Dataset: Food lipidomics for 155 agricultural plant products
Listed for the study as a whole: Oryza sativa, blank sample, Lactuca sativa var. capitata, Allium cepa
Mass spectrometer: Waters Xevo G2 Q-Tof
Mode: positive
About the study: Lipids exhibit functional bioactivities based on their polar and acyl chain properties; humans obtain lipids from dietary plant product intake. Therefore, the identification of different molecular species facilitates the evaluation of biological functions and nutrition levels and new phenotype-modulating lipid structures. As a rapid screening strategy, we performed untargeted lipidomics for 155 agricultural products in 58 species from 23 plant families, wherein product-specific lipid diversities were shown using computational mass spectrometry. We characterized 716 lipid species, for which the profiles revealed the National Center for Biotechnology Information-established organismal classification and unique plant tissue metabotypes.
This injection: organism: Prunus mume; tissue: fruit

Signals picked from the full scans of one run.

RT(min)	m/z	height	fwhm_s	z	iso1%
6.69	392.282	6.7e2	2	-	-
6.69	779.642	5.5e2	3	-	-
6.69	738.691	3.6e2	1	-	-
6.69	686.602	1.0e3	3	-	-
6.69	929.616	5.7e2	2	-	-
6.69	423.359	4.2e2	4	-	-
6.69	726.681	3.5e2	3	-	-
6.70	886.751	3.8e2	2	-	-
6.70	552.433	3.6e2	2	-	-
6.70	574.501	8.8e2	2	-	-
6.70	888.772	8.0e2	7	-	-
6.70	707.635	6.4e2	3	-	-
6.70	695.447	3.6e2	3	-	-
6.70	692.495	3.4e2	2	-	-
6.71	756.549	1.3e3	3	-	-
6.71	780.645	5.4e2	3	-	-
6.71	623.540	6.6e2	2	1	58
6.71	301.216	4.3e2	2	-	-
6.71	872.575	1.1e3	5	-	-
6.71	712.634	1.1e3	5	-	-
6.71	409.382	5.2e2	3	-	-
6.71	171.154	3.7e2	4	-	-
6.72	111.093	5.9e2	3	-	-
6.72	780.556	4.7e2	2	-	-
6.72	889.775	4.2e2	3	-	-
6.72	573.479	4.2e2	1	-	-
6.72	207.162	3.8e2	4	-	-
6.72	865.674	1.1e3	2	-	-
6.72	575.513	7.9e2	5	-	-
6.72	409.389	6.5e2	5	-	-
6.72	779.533	5.7e2	2	-	-
6.72	779.678	3.5e2	6	-	-
6.72	241.208	3.3e2	2	-	-
6.73	725.641	8.4e2	5	-	-
6.73	851.626	5.4e2	3	-	-
6.73	727.654	5.4e2	3	1	37
6.73	1469.935	4.0e2	6	-	-
6.73	688.486	1.1e3	7	-	-
6.73	884.730	4.3e2	1	-	-
6.73	727.667	4.3e2	3	-	-
